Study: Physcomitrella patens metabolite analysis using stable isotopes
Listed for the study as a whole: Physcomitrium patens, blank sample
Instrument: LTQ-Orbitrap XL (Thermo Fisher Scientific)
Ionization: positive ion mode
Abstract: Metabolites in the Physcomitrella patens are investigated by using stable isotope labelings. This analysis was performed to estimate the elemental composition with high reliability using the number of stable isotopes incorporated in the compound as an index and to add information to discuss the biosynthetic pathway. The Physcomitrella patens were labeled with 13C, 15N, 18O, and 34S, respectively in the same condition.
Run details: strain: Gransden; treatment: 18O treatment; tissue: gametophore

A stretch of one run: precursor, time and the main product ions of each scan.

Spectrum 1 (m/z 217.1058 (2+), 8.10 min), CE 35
strong (>30%): 130.0895 185.6516 208.6528 304.2572
medium (5-30%): 152.6676 175.1754 370.2080
weak (<5%): 84.2398 144.1226 268.2516 286.1893

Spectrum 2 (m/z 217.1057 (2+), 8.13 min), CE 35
strong (>30%): 130.0198 152.7147 185.7372 208.6474 304.1755
medium (5-30%): 84.1063 144.2143 175.1239 176.9608 199.0445 209.2607 286.1769 305.3112 370.2184
weak (<5%): 131.1300 176.2843 194.9872 200.0331

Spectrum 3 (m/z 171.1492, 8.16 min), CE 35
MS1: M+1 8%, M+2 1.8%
strong (>30%): 89.0972
medium (5-30%): 72.0984 153.1427
weak (<5%): 125.1179 135.0962

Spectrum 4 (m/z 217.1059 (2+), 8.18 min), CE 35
strong (>30%): 130.0090 185.7105 208.6783 304.2231
medium (5-30%): 152.7373 175.1267 177.0520 199.1316 305.1750 370.1808
weak (<5%): 84.1468 131.1935 144.2417 176.2782 194.9383 200.1232 209.7410 286.1624

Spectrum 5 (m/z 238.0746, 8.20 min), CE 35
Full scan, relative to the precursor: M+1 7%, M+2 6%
strong (>30%): 220.0346
medium (5-30%): 202.1181 223.0311
weak (<5%): 120.0927 180.1910 203.0423 220.9562 222.1402

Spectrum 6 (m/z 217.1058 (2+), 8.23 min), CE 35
strong (>30%): 130.0474 185.7014 208.6290 304.2010
medium (5-30%): 152.6651 175.1030 286.1489 370.2103
weak (<5%): 84.1190 105.1074 144.2012 199.0065

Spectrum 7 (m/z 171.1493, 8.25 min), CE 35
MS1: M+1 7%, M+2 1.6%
strong (>30%): 72.0826 153.1841
medium (5-30%): 72.9970 109.1496 111.0990 112.9809 125.1680 130.1534 141.0046 143.1078
weak (<5%): 150.1989

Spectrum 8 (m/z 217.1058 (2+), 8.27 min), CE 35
strong (>30%): 129.9905 208.6596 304.2041
medium (5-30%): 152.6475 175.1448 185.5848 286.2232 370.1728
weak (<5%): 84.2002 105.1900 144.1950 199.1365

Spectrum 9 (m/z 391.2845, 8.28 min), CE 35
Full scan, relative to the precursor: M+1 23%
strong (>30%): 149.0738 279.0421
medium (5-30%): 167.0560 260.0954 260.8044
weak (<5%): 259.0929 278.2839

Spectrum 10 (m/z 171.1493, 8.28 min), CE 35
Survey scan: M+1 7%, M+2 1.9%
strong (>30%): 153.1564
medium (5-30%): 124.8708 127.0439 130.1300 141.1005 143.1665
weak (<5%): 109.0869 113.1056 139.0446 154.1017

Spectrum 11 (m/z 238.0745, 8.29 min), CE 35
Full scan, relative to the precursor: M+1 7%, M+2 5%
strong (>30%): 220.0747 222.9505
medium (5-30%): 202.0866
weak (<5%): 175.9665 220.9783

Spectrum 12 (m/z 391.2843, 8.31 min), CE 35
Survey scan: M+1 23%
strong (>30%): 149.0465 278.8546
medium (5-30%): 166.9839

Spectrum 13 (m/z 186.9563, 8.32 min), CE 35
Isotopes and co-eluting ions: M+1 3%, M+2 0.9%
strong (>30%): 145.9494
medium (5-30%): 97.0358 115.0009 124.9866 129.0351 142.9337 163.9500
weak (<5%): 141.0482

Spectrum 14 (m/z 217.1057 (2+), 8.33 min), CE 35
strong (>30%): 130.0077 152.6510 185.5982 208.6267 304.1913
medium (5-30%): 175.1554 198.9958 286.1444 370.2124
weak (<5%): 84.1816 89.1598 105.2428 144.1145 171.0603 173.0456 175.9137 176.9907 189.2386

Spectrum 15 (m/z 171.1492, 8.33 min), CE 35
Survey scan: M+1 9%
strong (>30%): 153.1769
medium (5-30%): 99.1116 109.0690 124.9916 127.1531 129.1647 130.1628 135.1697 139.0770 141.1206 143.0381 150.1104
weak (<5%): 76.9680 91.0892 113.0806 123.0723 130.9065 154.0798

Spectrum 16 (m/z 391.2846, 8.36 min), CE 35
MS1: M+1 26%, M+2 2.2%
strong (>30%): 149.0529
medium (5-30%): 167.0449 278.9484
weak (<5%): 372.9314

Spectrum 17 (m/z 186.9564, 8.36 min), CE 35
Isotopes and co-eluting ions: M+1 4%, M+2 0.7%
strong (>30%): 145.9110
medium (5-30%): 97.0057 114.9616 125.0169 128.9944 141.1416 142.8856 163.8413 169.0998
weak (<5%): 136.0039

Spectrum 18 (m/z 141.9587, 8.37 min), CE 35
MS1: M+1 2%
strong (>30%): 98.0272
medium (5-30%): 114.0349

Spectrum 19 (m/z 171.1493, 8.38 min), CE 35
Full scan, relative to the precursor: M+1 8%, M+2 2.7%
strong (>30%): 89.1026
medium (5-30%): 72.0761 153.1984
weak (<5%): 73.1005 125.0392 143.0806

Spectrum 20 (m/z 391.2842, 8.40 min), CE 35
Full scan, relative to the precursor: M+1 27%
strong (>30%): 149.0654 278.9897
medium (5-30%): 167.0885 259.7858
weak (<5%): 278.3124

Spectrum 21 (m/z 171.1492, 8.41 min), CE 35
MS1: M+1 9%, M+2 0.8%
strong (>30%): 72.0674 153.1540
medium (5-30%): 97.1093 127.0610 130.0613 135.0910 143.0951
weak (<5%): 91.0775 114.0069 125.9869 138.9871

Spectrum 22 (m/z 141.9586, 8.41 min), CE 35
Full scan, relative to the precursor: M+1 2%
strong (>30%): 98.0314
medium (5-30%): 113.9872

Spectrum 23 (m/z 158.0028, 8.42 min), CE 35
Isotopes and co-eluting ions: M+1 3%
strong (>30%): 107.0192 117.0527
weak (<5%): 114.0436 140.0815

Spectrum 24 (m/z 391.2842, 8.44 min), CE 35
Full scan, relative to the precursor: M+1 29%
strong (>30%): 149.1336
medium (5-30%): 167.0295 278.9531
weak (<5%): 259.0807 259.7994 278.3035

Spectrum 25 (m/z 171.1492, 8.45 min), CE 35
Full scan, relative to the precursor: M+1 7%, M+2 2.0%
strong (>30%): 72.1023 153.1772
medium (5-30%): 125.1270 130.0045 141.0169 143.1765
weak (<5%): 89.9498 91.0395 98.9791 126.9112 129.0498 154.1986 159.0492

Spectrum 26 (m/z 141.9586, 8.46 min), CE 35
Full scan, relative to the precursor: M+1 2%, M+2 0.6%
strong (>30%): 98.0490
medium (5-30%): 114.0106

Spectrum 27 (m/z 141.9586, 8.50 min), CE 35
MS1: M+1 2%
strong (>30%): 97.9951
medium (5-30%): 113.9950

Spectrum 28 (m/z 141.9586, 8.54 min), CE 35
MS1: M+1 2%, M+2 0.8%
strong (>30%): 98.0441
medium (5-30%): 114.0078

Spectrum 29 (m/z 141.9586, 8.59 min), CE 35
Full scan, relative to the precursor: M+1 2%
strong (>30%): 98.0454
medium (5-30%): 114.0098

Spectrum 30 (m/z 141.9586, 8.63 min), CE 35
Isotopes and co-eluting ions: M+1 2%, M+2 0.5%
strong (>30%): 98.0179
medium (5-30%): 114.0382

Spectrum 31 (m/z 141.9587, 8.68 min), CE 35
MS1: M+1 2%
strong (>30%): 98.0259
medium (5-30%): 114.0352

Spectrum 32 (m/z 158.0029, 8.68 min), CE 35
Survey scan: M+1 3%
strong (>30%): 117.0646
medium (5-30%): 107.0273
weak (<5%): 114.0756 140.1644

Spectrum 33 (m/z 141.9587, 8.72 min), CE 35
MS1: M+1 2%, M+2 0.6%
strong (>30%): 97.9927
medium (5-30%): 114.1251

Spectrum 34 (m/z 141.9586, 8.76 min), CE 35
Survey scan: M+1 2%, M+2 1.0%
strong (>30%): 98.0297
medium (5-30%): 114.0149

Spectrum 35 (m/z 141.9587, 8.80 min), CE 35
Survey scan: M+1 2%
strong (>30%): 98.0098
medium (5-30%): 114.0888

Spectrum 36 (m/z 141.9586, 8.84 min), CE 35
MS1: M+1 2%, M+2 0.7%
strong (>30%): 98.0595
medium (5-30%): 114.0212

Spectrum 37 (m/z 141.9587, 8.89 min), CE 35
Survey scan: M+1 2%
strong (>30%): 98.0022
medium (5-30%): 114.0865

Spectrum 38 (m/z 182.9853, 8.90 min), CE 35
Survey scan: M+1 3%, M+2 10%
strong (>30%): 141.9988
medium (5-30%): 139.0398
weak (<5%): 123.1203 155.1574 159.7984 165.0898

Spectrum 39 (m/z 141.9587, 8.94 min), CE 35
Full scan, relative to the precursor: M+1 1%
strong (>30%): 98.0227
medium (5-30%): 113.9854

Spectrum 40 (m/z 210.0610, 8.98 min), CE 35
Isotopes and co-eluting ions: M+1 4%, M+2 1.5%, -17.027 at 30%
strong (>30%): 192.8464
medium (5-30%): 174.9937 193.9498

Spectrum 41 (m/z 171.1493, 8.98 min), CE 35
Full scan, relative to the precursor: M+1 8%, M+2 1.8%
strong (>30%): 89.1116
medium (5-30%): 72.0992

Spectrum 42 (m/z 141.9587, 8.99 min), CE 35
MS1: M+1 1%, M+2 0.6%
strong (>30%): 98.0433
medium (5-30%): 114.0121

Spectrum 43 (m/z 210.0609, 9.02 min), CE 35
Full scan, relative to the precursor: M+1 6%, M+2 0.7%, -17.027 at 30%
strong (>30%): 192.8504
medium (5-30%): 174.9195 194.0572

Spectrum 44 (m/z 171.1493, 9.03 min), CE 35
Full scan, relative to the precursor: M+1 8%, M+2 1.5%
strong (>30%): 153.1665
medium (5-30%): 141.1369 143.0129 155.8966
weak (<5%): 139.0346 150.0691 158.0998 159.0524 161.9605

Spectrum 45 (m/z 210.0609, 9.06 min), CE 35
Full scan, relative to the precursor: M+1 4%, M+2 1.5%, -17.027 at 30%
strong (>30%): 192.8391
medium (5-30%): 174.9560 194.0510

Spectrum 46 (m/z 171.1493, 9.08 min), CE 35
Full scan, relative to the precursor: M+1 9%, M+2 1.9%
strong (>30%): 153.1273
medium (5-30%): 97.1259 125.1596 127.0454 130.0294 143.1567 159.1614
weak (<5%): 95.0513 115.0375 135.1631 139.0719 148.0124 150.1654

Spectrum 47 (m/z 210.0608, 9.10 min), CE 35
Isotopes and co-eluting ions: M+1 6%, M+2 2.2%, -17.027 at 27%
strong (>30%): 192.9987
medium (5-30%): 175.0727 194.0686

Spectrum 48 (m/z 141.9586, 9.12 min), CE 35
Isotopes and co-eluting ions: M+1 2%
strong (>30%): 98.0251
medium (5-30%): 113.9326

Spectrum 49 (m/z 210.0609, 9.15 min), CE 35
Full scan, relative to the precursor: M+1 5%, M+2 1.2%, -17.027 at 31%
strong (>30%): 192.8804
medium (5-30%): 175.0340 194.0946

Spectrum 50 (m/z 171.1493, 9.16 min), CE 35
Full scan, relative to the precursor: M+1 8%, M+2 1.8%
strong (>30%): 153.1109
medium (5-30%): 93.0944 107.0267 111.1516 130.1628 135.1420 141.0359 143.1809 149.8518
weak (<5%): 70.8953 77.0505 87.0947 127.8957 129.1146 141.9405 160.9720

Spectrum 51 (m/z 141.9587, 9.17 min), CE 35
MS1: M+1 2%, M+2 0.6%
strong (>30%): 98.0162
medium (5-30%): 113.9925

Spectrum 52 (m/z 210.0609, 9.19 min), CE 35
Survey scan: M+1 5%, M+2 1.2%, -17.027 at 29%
strong (>30%): 192.8457
medium (5-30%): 175.0261 194.0459

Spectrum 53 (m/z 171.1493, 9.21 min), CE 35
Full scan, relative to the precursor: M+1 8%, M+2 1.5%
strong (>30%): 72.1050 153.1503
medium (5-30%): 101.0905 111.1323 129.0960 135.1427
weak (<5%): 109.0768 112.9895 115.0217 124.9142 139.0360 147.9531 159.1277 159.9805

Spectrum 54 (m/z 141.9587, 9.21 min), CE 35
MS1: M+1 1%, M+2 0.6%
strong (>30%): 98.0145
medium (5-30%): 114.0901

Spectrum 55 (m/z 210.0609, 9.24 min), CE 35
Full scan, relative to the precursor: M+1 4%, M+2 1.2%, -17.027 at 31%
strong (>30%): 192.8129
medium (5-30%): 174.9811 194.0718

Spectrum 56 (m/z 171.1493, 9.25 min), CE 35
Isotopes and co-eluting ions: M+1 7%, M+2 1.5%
strong (>30%): 101.0693 108.9703 111.0967 127.1347 130.1517 135.1759 143.1595
medium (5-30%): 75.0148 113.1416 126.0190 128.1457 136.9592 139.1786 147.9978 154.1941 156.0759

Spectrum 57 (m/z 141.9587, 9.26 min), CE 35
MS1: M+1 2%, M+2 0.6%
strong (>30%): 98.0279
medium (5-30%): 114.0663

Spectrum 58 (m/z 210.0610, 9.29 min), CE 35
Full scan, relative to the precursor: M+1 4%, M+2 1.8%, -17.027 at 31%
strong (>30%): 192.9850
medium (5-30%): 174.9910 192.0993 194.0733

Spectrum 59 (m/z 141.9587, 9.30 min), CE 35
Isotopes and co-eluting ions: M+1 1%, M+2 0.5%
strong (>30%): 97.9995
medium (5-30%): 114.0490

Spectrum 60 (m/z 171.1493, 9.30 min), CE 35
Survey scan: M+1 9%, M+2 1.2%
strong (>30%): 72.1050 153.1463
medium (5-30%): 125.1638 130.1039
weak (<5%): 83.0608 107.0588 139.1405 143.1743 148.0279 150.1917
